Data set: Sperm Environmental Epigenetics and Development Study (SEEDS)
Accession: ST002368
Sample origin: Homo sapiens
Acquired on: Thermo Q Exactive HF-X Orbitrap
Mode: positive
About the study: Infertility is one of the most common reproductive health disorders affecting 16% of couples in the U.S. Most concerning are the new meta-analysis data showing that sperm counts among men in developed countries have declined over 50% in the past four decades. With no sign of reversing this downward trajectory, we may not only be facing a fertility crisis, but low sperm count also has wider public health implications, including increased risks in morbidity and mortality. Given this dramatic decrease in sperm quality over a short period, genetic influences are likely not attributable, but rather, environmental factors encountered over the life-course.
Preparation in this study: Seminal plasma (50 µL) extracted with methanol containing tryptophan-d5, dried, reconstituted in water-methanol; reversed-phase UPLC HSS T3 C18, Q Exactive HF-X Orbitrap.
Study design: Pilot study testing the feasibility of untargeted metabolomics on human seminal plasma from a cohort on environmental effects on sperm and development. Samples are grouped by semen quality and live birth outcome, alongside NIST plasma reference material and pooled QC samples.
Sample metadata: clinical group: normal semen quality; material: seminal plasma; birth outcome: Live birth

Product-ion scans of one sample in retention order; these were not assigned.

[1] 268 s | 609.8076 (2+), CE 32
86.096 (9), 101.071 (12), 110.071 (81), 112.086 (8), 129.102 (21), 147.077 (9), 197.103 (6), 225.097 (13), 240.136 (7), 249.098 (6), 267.109 (9), 284.138 (9), 338.182 (8), 497.261 (11), 510.262 (21), 537.282 (12), 546.293 (7), 552.291 (9), 553.778 (9), 576.310 (7), 601.305 (19), 601.798 (13), 609.814 (100), 625.353 (11), 691.342 (10), 753.414 (11), 819.433 (7), 882.451 (12)

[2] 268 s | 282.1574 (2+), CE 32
110.071 (11), 171.113 (6), 180.536 (4), 241.145 (9), 250.150 (16), 253.881 (10), 259.156 (19), 259.657 (6), 273.154 (6), 276.840 (5), 282.157 (25), 284.028 (19), 285.012 (12), 288.978 (4), 300.062 (100), 301.061 (9), 302.805 (6)

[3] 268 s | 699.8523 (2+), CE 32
110.072 (100), 112.087 (11), 129.066 (9), 129.102 (12), 130.049 (14), 147.077 (12), 186.124 (18), 214.121 (10), 284.135 (8), 641.989 (13), 642.323 (9), 651.320 (22), 651.652 (17), 657.321 (10), 672.336 (8), 677.852 (27), 678.344 (10), 679.992 (8), 685.336 (13), 685.663 (16), 688.330 (7), 688.650 (8), 691.340 (10), 694.003 (19), 694.332 (44), 694.662 (41), 744.331 (30), 887.422 (9)

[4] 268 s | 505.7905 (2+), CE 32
70.065 (3), 84.081 (11), 86.097 (1), 112.087 (1), 116.071 (8), 129.102 (28), 139.087 (2), 197.104 (2), 198.126 (1), 214.124 (2), 222.124 (3), 240.134 (3), 386.226 (3), 391.714 (3), 434.262 (5), 434.763 (2), 442.277 (7), 448.257 (3), 448.765 (1), 457.268 (3), 496.789 (3), 497.287 (1), 505.791 (100), 569.313 (1), 570.369 (3), 657.395 (2), 714.445 (2), 771.444 (4)

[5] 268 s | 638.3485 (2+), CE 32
105.066 (10), 110.072 (14), 129.102 (36), 130.051 (6), 147.077 (7), 181.061 (4), 186.125 (10), 199.072 (4), 209.139 (2), 216.098 (15), 217.084 (3), 234.107 (10), 237.137 (2), 240.136 (4), 257.161 (3), 299.136 (3), 317.149 (3), 419.228 (4), 446.183 (2), 490.270 (5), 565.313 (3), 629.338 (4), 629.843 (3), 638.348 (100), 669.379 (2), 702.409 (3), 786.435 (4), 857.481 (3)

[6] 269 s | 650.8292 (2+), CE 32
110.072 (17), 121.028 (13), 126.055 (14), 129.102 (44), 138.055 (11), 144.065 (9), 145.061 (10), 157.097 (12), 167.034 (9), 175.071 (8), 185.092 (15), 186.081 (14), 193.082 (10), 201.124 (16), 204.087 (9), 214.080 (8), 224.102 (7), 232.091 (9), 240.135 (11), 274.092 (17), 434.188 (42), 598.307 (8), 618.330 (11), 641.822 (7), 650.829 (100), 825.450 (14), 867.471 (23), 868.475 (7)

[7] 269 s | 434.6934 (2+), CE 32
70.065 (8), 72.081 (6), 84.045 (9), 84.082 (7), 86.096 (5), 98.096 (11), 102.055 (4), 110.072 (71), 112.087 (6), 128.071 (4), 129.102 (11), 136.087 (4), 147.075 (4), 156.077 (41), 209.128 (6), 227.139 (15), 241.130 (6), 267.109 (4), 335.167 (10), 335.674 (4), 403.698 (7), 404.194 (4), 412.215 (6), 412.700 (100), 413.200 (31), 540.273 (5), 641.312 (5), 669.320 (10)

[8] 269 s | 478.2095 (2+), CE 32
70.065 (5), 84.045 (4), 98.097 (11), 102.055 (4), 110.072 (100), 112.087 (4), 128.071 (5), 156.077 (5), 209.129 (6), 225.099 (6), 227.139 (17), 241.131 (5), 243.108 (4), 378.686 (6), 389.695 (15), 390.197 (4), 403.694 (16), 404.196 (5), 411.234 (5), 412.698 (10), 447.210 (22), 447.706 (8), 456.215 (89), 456.715 (32), 512.282 (4), 540.283 (5), 641.325 (10), 669.322 (16)

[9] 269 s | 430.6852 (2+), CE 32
72.081 (25), 84.044 (35), 84.081 (46), 86.096 (38), 88.040 (24), 101.071 (19), 102.055 (22), 110.072 (19), 129.102 (100), 134.043 (9), 154.050 (46), 157.098 (11), 201.122 (9), 227.080 (27), 239.150 (13), 240.135 (28), 243.098 (16), 262.142 (25), 271.091 (13), 315.081 (12), 328.113 (14), 372.098 (10), 372.191 (9), 373.172 (28), 373.689 (11), 389.144 (10), 390.202 (15), 546.287 (18)

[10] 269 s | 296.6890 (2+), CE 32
73.047 (3), 84.081 (12), 85.028 (6), 243.177 (5), 251.176 (5), 265.021 (6), 265.172 (10), 266.993 (4), 274.179 (4), 281.051 (21), 283.030 (17), 296.688 (20), 299.062 (100), 308.221 (5)

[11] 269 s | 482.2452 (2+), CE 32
70.065 (66), 84.045 (15), 84.081 (22), 86.096 (41), 101.071 (24), 105.066 (9), 110.071 (37), 129.102 (32), 142.122 (7), 143.118 (6), 157.098 (8), 185.092 (6), 187.144 (100), 188.147 (7), 215.140 (12), 216.097 (7), 225.098 (13), 244.127 (5), 254.111 (9), 307.175 (9), 353.178 (11), 428.711 (16), 428.963 (16), 536.268 (10), 536.590 (7), 571.287 (36), 571.614 (36), 571.933 (8)

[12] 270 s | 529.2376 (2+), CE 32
84.044 (44), 84.081 (12), 86.097 (34), 101.071 (15), 102.055 (11), 110.072 (100), 112.087 (17), 129.104 (13), 130.050 (17), 147.077 (13), 328.171 (11), 423.704 (9), 465.246 (19), 480.248 (72), 480.751 (24), 497.249 (14), 513.752 (13), 513.990 (21), 514.243 (14), 518.244 (84), 518.495 (75), 518.748 (56), 518.992 (10), 524.747 (14), 524.992 (13), 525.247 (15), 525.495 (10), 572.758 (9)

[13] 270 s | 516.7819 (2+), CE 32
84.045 (1), 84.081 (3), 86.096 (2), 101.071 (1), 110.071 (3), 112.087 (1), 116.071 (4), 129.102 (5), 129.184 (1), 129.206 (1), 240.135 (1), 251.135 (1), 402.706 (2), 403.211 (1), 411.712 (1), 436.740 (1), 445.260 (2), 468.255 (5), 468.755 (2), 507.783 (2), 508.273 (4), 508.765 (1), 516.782 (100), 554.279 (1), 759.387 (1), 872.468 (1), 1010.568 (2), 1011.571 (1)

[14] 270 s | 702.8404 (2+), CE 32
110.057 (6), 110.071 (36), 129.102 (17), 159.079 (6), 172.603 (6), 457.198 (6), 549.800 (7), 552.289 (15), 691.325 (13), 702.847 (100)

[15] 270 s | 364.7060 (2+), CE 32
70.065 (6), 82.065 (3), 84.044 (6), 86.096 (7), 102.055 (4), 110.059 (5), 112.087 (5), 115.086 (2), 128.071 (7), 166.114 (5), 175.121 (4), 222.655 (7), 230.635 (8), 257.116 (3), 286.644 (5), 287.179 (13), 287.677 (3), 288.207 (2), 299.160 (2), 299.654 (2), 308.164 (36), 308.245 (2), 308.666 (8), 343.182 (5), 355.697 (2), 356.189 (4), 364.706 (100), 427.278 (2)

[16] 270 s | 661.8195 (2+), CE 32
110.072 (2), 129.102 (15), 157.098 (1), 185.092 (1), 222.124 (2), 240.134 (2), 272.085 (1), 279.147 (1), 359.116 (2), 369.137 (1), 434.191 (1), 456.170 (5), 542.261 (1), 569.282 (2), 600.299 (1), 609.299 (2), 618.309 (1), 652.811 (3), 653.317 (2), 661.820 (100), 667.292 (1), 754.337 (7), 755.335 (2), 861.458 (3), 882.430 (2), 889.453 (1), 1083.495 (2), 1084.526 (1)

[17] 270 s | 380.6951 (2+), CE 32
55.055 (5), 72.081 (100), 84.045 (6), 84.081 (17), 85.040 (5), 88.039 (23), 101.071 (8), 118.086 (9), 127.050 (9), 129.102 (59), 145.061 (12), 173.055 (14), 209.091 (4), 222.123 (9), 226.118 (20), 239.151 (18), 240.134 (18), 244.130 (9), 254.114 (4), 272.124 (9), 294.669 (6), 355.161 (8), 361.209 (10), 363.532 (5), 372.187 (7), 471.256 (10), 472.239 (15), 489.268 (13)

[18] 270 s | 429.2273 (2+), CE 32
60.045 (6), 70.029 (3), 70.065 (24), 74.059 (3), 84.044 (18), 84.081 (20), 86.097 (29), 88.039 (5), 101.071 (3), 110.071 (15), 112.087 (5), 120.081 (3), 129.066 (3), 129.103 (23), 130.050 (3), 132.101 (4), 139.052 (3), 148.060 (3), 160.035 (5), 181.060 (5), 199.072 (3), 227.067 (3), 316.198 (3), 372.686 (9), 373.185 (4), 406.225 (2), 420.722 (3), 429.226 (100)

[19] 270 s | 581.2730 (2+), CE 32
84.045 (53), 84.081 (37), 86.097 (23), 86.873 (12), 99.087 (13), 101.072 (29), 102.055 (16), 110.072 (100), 111.010 (12), 129.103 (56), 130.051 (51), 136.076 (19), 141.066 (24), 141.205 (13), 147.077 (73), 159.078 (34), 187.072 (24), 226.118 (21), 234.111 (55), 337.157 (13), 355.165 (18), 558.760 (30), 559.277 (37), 581.266 (65), 829.404 (15), 928.443 (33)

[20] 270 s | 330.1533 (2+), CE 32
54.428 (10), 60.044 (10), 72.081 (10), 77.347 (11), 84.044 (100), 84.080 (18), 86.096 (20), 101.071 (24), 102.055 (18), 102.214 (10), 110.071 (11), 129.102 (21), 130.050 (53), 147.077 (34), 197.129 (18), 213.124 (18), 241.076 (22), 241.124 (18), 298.142 (23), 446.984 (10), 602.374 (10)

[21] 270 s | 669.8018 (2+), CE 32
101.071 (8), 102.055 (4), 106.050 (6), 110.071 (5), 129.103 (14), 141.066 (7), 159.076 (8), 175.072 (3), 187.071 (5), 193.082 (9), 216.098 (6), 240.135 (4), 608.274 (5), 617.280 (5), 626.286 (5), 638.804 (6), 645.802 (4), 646.296 (3), 651.298 (3), 651.793 (3), 654.792 (7), 655.300 (3), 660.297 (5), 660.796 (13), 661.298 (6), 669.802 (100), 929.437 (3), 930.445 (4)

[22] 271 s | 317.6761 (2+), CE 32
60.081 (20), 67.108 (19), 84.045 (25), 85.028 (100), 95.249 (16), 97.764 (15), 110.072 (38), 130.049 (40), 139.076 (25), 156.077 (21), 203.629 (21), 225.086 (24), 232.119 (40), 241.107 (57), 271.091 (22), 299.197 (18), 302.800 (19), 317.674 (65)

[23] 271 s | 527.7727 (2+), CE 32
84.044 (11), 84.081 (54), 86.096 (13), 101.071 (4), 110.071 (49), 112.087 (4), 129.102 (40), 136.076 (32), 138.052 (8), 147.077 (7), 156.077 (7), 197.165 (9), 201.124 (5), 223.109 (10), 301.128 (7), 512.766 (8), 518.758 (8), 519.261 (7), 521.930 (12), 522.265 (9), 527.773 (100), 545.264 (6), 606.287 (5), 670.317 (30), 670.811 (18), 671.315 (6), 726.866 (17), 727.346 (10)

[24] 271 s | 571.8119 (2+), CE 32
84.044 (30), 84.081 (49), 86.097 (52), 101.071 (23), 105.066 (19), 110.071 (79), 129.102 (100), 157.097 (25), 185.091 (19), 216.097 (20), 219.134 (12), 226.119 (13), 244.130 (14), 258.109 (11), 347.235 (13), 530.272 (13), 536.268 (42), 536.601 (32), 536.932 (18), 544.797 (20), 545.298 (11), 565.286 (24), 565.604 (24), 565.938 (14), 683.305 (11), 755.847 (13), 807.902 (19), 808.380 (12)

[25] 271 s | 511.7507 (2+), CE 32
72.080 (8), 83.060 (4), 84.045 (28), 84.081 (15), 86.097 (23), 86.316 (4), 101.071 (8), 102.055 (8), 110.071 (100), 111.073 (6), 112.087 (10), 129.102 (23), 130.050 (8), 136.076 (6), 147.076 (8), 156.079 (5), 216.097 (4), 225.099 (6), 241.130 (7), 249.099 (4), 337.366 (4), 355.149 (6), 497.243 (5), 511.751 (18), 627.320 (5)

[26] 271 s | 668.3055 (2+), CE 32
101.071 (40), 102.055 (21), 105.066 (16), 106.050 (32), 129.102 (42), 141.066 (50), 159.077 (57), 175.072 (26), 187.072 (46), 193.082 (71), 216.098 (44), 239.150 (16), 240.136 (22), 244.133 (16), 303.130 (26), 355.163 (26), 572.270 (21), 575.268 (17), 615.787 (24), 650.288 (16), 659.301 (24), 659.798 (30), 668.309 (100), 750.349 (17), 878.434 (17), 928.441 (35), 1015.469 (24), 1143.522 (22)

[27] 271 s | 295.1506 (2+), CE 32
60.045 (10), 69.070 (8), 84.044 (90), 86.096 (100), 87.055 (21), 101.071 (20), 105.066 (7), 115.050 (31), 129.066 (13), 132.102 (34), 184.071 (10), 197.129 (19), 198.088 (17), 201.098 (15), 202.081 (10), 216.098 (13), 226.611 (7), 240.098 (8), 242.150 (7), 243.134 (13), 246.116 (22), 255.121 (22), 263.632 (9), 283.105 (10), 312.130 (15), 313.116 (11), 330.139 (8), 423.163 (10)

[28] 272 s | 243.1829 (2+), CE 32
62.060 (12), 81.070 (7), 84.044 (4), 84.081 (3), 86.096 (6), 102.091 (100), 104.107 (4), 110.071 (4), 123.117 (38), 128.107 (5), 132.102 (5), 197.129 (6), 229.002 (5), 243.183 (93), 302.196 (53), 303.197 (7), 424.303 (7)

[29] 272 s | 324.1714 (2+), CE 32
56.050 (26), 70.065 (15), 74.060 (100), 84.044 (61), 86.097 (14), 102.055 (19), 112.088 (9), 140.070 (26), 168.065 (15), 175.119 (17), 185.092 (18), 203.103 (60), 213.087 (10), 231.098 (26), 269.126 (8), 271.177 (11), 284.639 (13), 286.152 (10), 288.204 (16), 304.162 (36), 315.165 (9), 324.173 (19), 417.246 (86), 418.250 (14), 433.203 (16), 528.282 (10), 546.289 (45), 547.289 (10)

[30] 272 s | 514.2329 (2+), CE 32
84.081 (7), 110.071 (40), 129.102 (5), 130.065 (5), 136.088 (5), 175.119 (5), 190.061 (7), 207.124 (28), 233.104 (7), 236.067 (22), 251.113 (5), 253.093 (10), 261.097 (6), 279.110 (7), 394.133 (5), 419.185 (5), 421.717 (19), 422.217 (7), 428.192 (7), 434.726 (9), 462.244 (10), 483.233 (20), 483.732 (10), 492.238 (100), 492.740 (42), 577.272 (9), 590.341 (11), 705.367 (14)

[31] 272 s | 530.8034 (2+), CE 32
84.081 (24), 86.096 (16), 105.066 (20), 110.072 (40), 129.102 (40), 130.087 (7), 141.103 (5), 147.113 (8), 156.077 (18), 181.061 (6), 183.113 (4), 186.123 (4), 201.123 (42), 204.135 (12), 216.097 (16), 229.118 (8), 275.171 (9), 374.241 (4), 455.258 (4), 492.950 (4), 521.800 (7), 525.282 (6), 530.804 (100), 532.804 (5), 624.861 (5), 682.375 (19), 682.869 (5), 845.513 (8)

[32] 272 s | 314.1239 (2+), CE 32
72.081 (17), 84.044 (9), 86.096 (65), 118.086 (16), 141.103 (9), 152.071 (14), 161.545 (6), 169.096 (9), 170.550 (23), 226.066 (11), 227.139 (12), 234.580 (25), 235.072 (48), 235.573 (9), 248.576 (16), 249.069 (25), 251.140 (6), 257.582 (90), 258.084 (17), 297.146 (16), 300.061 (10), 305.613 (7), 310.084 (6), 314.123 (100), 338.076 (7), 369.120 (10), 484.147 (11), 514.157 (8)

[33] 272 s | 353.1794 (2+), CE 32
155.043 (19), 208.106 (5), 236.101 (2), 237.084 (2), 254.111 (51), 353.179 (100)

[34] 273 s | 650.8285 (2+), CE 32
110.072 (28), 121.029 (8), 126.055 (12), 129.102 (32), 138.055 (10), 157.095 (7), 185.092 (8), 186.082 (11), 187.145 (22), 201.124 (9), 204.085 (7), 214.079 (6), 274.093 (16), 434.187 (27), 550.642 (8), 578.606 (11), 578.937 (9), 598.311 (8), 618.334 (13), 641.816 (8), 650.827 (100), 754.372 (8), 824.947 (11), 825.456 (19), 825.945 (10), 867.440 (30), 867.901 (10), 868.447 (10)

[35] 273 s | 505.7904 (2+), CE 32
70.065 (4), 84.044 (2), 84.081 (14), 116.071 (6), 129.102 (32), 139.087 (2), 141.103 (2), 168.113 (1), 197.104 (3), 214.126 (3), 222.125 (3), 240.133 (3), 386.228 (4), 391.713 (3), 434.263 (5), 434.762 (2), 442.278 (6), 443.287 (2), 448.261 (3), 457.268 (2), 496.785 (3), 497.280 (3), 505.791 (100), 543.299 (1), 570.365 (3), 657.394 (2), 714.422 (2), 771.453 (5)

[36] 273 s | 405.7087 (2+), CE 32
84.081 (23), 86.097 (49), 87.055 (21), 95.060 (17), 101.071 (9), 110.071 (20), 129.102 (34), 132.101 (9), 136.087 (61), 164.082 (37), 181.109 (8), 212.096 (9), 229.120 (11), 246.144 (7), 249.098 (8), 292.140 (24), 309.164 (11), 309.656 (17), 318.168 (16), 318.661 (17), 327.172 (27), 360.711 (8), 361.206 (13), 375.202 (21), 383.714 (100), 384.216 (36), 393.189 (8), 521.282 (12)

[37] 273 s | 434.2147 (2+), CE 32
70.065 (6), 74.060 (16), 84.044 (36), 84.081 (11), 86.096 (32), 101.070 (7), 102.055 (35), 110.071 (75), 116.071 (17), 129.102 (38), 130.049 (8), 140.071 (28), 156.077 (84), 167.081 (6), 185.093 (11), 195.078 (8), 201.124 (8), 213.086 (8), 225.099 (7), 240.134 (8), 269.160 (11), 319.168 (9), 397.259 (6), 412.219 (7), 425.207 (9), 434.214 (100), 526.299 (6), 554.270 (7)

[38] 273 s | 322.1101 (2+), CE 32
84.045 (42), 86.096 (82), 87.056 (10), 101.071 (39), 115.050 (9), 132.102 (18), 169.530 (20), 178.536 (14), 197.129 (11), 214.055 (43), 234.053 (10), 239.044 (10), 242.565 (87), 243.064 (14), 247.558 (13), 256.563 (100), 257.063 (21), 290.596 (8), 313.104 (9), 313.596 (22), 322.108 (56), 326.054 (16), 338.053 (11), 354.050 (51), 355.045 (8), 366.049 (14), 384.059 (8), 513.095 (8)

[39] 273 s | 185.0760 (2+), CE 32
55.055 (10), 72.081 (100), 82.065 (9), 87.055 (14), 98.023 (9), 104.947 (17), 106.964 (27), 112.539 (11), 121.543 (27), 124.076 (8), 125.003 (8), 125.107 (7), 126.092 (24), 127.087 (45), 130.548 (23), 130.982 (7), 134.958 (11), 135.050 (40), 141.102 (46), 143.118 (7), 144.055 (46), 144.998 (35), 152.969 (21), 169.097 (16), 170.997 (19), 203.017 (11), 270.076 (8), 288.085 (12)

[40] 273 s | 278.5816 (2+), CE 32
70.065 (6), 72.081 (23), 84.045 (28), 85.029 (5), 86.097 (5), 110.071 (13), 116.071 (16), 132.066 (8), 136.076 (19), 146.097 (19), 149.023 (20), 157.556 (7), 205.988 (7), 212.557 (9), 225.068 (24), 234.076 (100), 234.579 (18), 239.070 (8), 243.109 (7), 247.582 (6), 248.076 (10), 251.076 (5), 256.073 (10), 256.586 (33), 257.085 (7), 261.888 (7), 278.582 (12), 457.235 (6)

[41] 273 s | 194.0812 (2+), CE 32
70.066 (8), 72.081 (28), 72.937 (5), 84.960 (10), 103.939 (19), 112.539 (10), 115.940 (5), 116.071 (5), 121.544 (23), 125.002 (7), 126.045 (8), 129.956 (6), 130.550 (18), 135.050 (81), 135.550 (9), 143.015 (5), 144.055 (100), 144.080 (6), 144.558 (6), 147.966 (37), 153.061 (5), 165.977 (11), 171.079 (6), 182.118 (5), 185.076 (45), 194.082 (51), 270.079 (17), 288.086 (20)

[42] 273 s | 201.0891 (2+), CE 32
72.081 (36), 84.960 (6), 86.096 (11), 112.539 (11), 121.544 (31), 125.003 (8), 126.045 (7), 130.550 (17), 135.050 (82), 135.550 (6), 141.102 (6), 144.055 (100), 144.556 (9), 152.998 (5), 153.062 (6), 156.102 (8), 159.014 (26), 171.008 (5), 171.078 (10), 173.049 (18), 185.076 (59), 185.579 (7), 187.021 (8), 191.059 (5), 194.081 (66), 194.584 (10), 270.077 (16), 288.087 (21)

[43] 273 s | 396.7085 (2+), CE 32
59.362 (5), 60.045 (15), 66.093 (6), 70.065 (7), 72.081 (15), 84.044 (8), 84.081 (25), 85.317 (5), 86.096 (33), 88.040 (11), 106.050 (41), 110.072 (19), 127.088 (7), 129.103 (33), 142.086 (13), 152.396 (5), 169.099 (8), 187.071 (9), 187.107 (100), 188.111 (7), 215.104 (15), 216.135 (5), 578.314 (20)

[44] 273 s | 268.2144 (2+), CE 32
58.065 (30), 70.066 (5), 81.070 (86), 84.081 (40), 98.096 (15), 99.081 (64), 103.122 (7), 112.112 (69), 129.139 (19), 136.063 (27), 138.625 (5), 141.102 (8), 169.096 (6), 201.660 (37), 202.165 (6), 210.173 (31), 210.676 (6), 219.139 (14), 250.201 (6), 250.697 (18), 253.880 (10), 259.208 (18), 259.701 (59), 260.204 (14), 268.215 (100), 291.206 (19), 407.290 (16), 419.338 (18)

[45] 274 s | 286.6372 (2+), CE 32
55.943 (20), 73.354 (19), 76.046 (20), 79.814 (18), 83.049 (41), 84.045 (96), 85.029 (22), 86.096 (100), 94.446 (22), 95.244 (20), 101.071 (24), 102.055 (29), 119.298 (20), 169.099 (31), 220.884 (26), 461.710 (23)

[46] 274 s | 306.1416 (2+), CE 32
60.362 (8), 84.081 (11), 86.097 (19), 111.045 (28), 120.206 (10), 136.063 (100), 136.085 (17), 166.808 (9), 241.582 (9)

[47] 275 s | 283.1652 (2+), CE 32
80.336 (4), 110.071 (31), 156.076 (8), 171.693 (4), 190.640 (5), 205.151 (18), 205.650 (4), 219.150 (41), 219.651 (15), 223.075 (4), 228.154 (46), 228.655 (12), 237.160 (16), 237.662 (6), 242.151 (8), 251.156 (44), 251.657 (10), 260.163 (100), 260.664 (31), 267.003 (8), 268.922 (9), 268.980 (15), 274.155 (16), 274.659 (4), 283.166 (100), 285.010 (70), 301.058 (37), 410.259 (6)

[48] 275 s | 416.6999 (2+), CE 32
70.065 (25), 72.081 (11), 74.060 (33), 84.044 (67), 84.081 (17), 86.097 (100), 88.039 (18), 110.072 (77), 112.088 (10), 129.103 (19), 133.061 (20), 156.075 (14), 201.124 (65), 202.127 (60), 225.101 (15), 230.125 (23), 244.093 (13), 302.796 (10), 338.164 (14), 345.152 (24), 394.706 (34), 395.207 (15), 497.262 (10), 503.227 (9), 510.271 (10), 553.774 (18), 554.274 (11), 610.320 (12)

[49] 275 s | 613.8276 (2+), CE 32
86.097 (10), 101.071 (13), 105.066 (5), 110.072 (15), 129.102 (38), 142.123 (5), 157.095 (7), 185.092 (6), 187.144 (68), 187.182 (3), 188.147 (7), 215.139 (11), 216.099 (5), 226.123 (3), 332.146 (6), 535.943 (3), 536.267 (6), 541.943 (46), 542.273 (33), 542.602 (19), 542.942 (3), 604.818 (3), 613.829 (100), 658.351 (6), 803.907 (3), 812.406 (39), 812.908 (30), 813.408 (16)

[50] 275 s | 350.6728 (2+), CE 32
70.065 (66), 83.025 (31), 84.044 (96), 84.081 (67), 86.096 (100), 110.072 (85), 116.071 (46), 129.102 (47), 132.697 (35), 136.076 (55), 183.113 (53), 209.131 (49), 222.159 (36), 247.108 (49), 253.083 (41), 305.623 (85), 328.136 (56), 336.930 (49)

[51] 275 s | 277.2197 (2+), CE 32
52.073 (19), 59.920 (17), 61.944 (17), 84.044 (100), 84.081 (84), 84.960 (17), 86.096 (60), 98.310 (17), 112.112 (20), 117.227 (16), 129.066 (21), 129.138 (25), 129.455 (17), 143.002 (23), 157.151 (18), 197.129 (94), 203.221 (28), 205.001 (22), 218.868 (47), 223.656 (21), 235.170 (34), 248.994 (21), 255.174 (17), 268.593 (34), 312.060 (17), 487.466 (18)
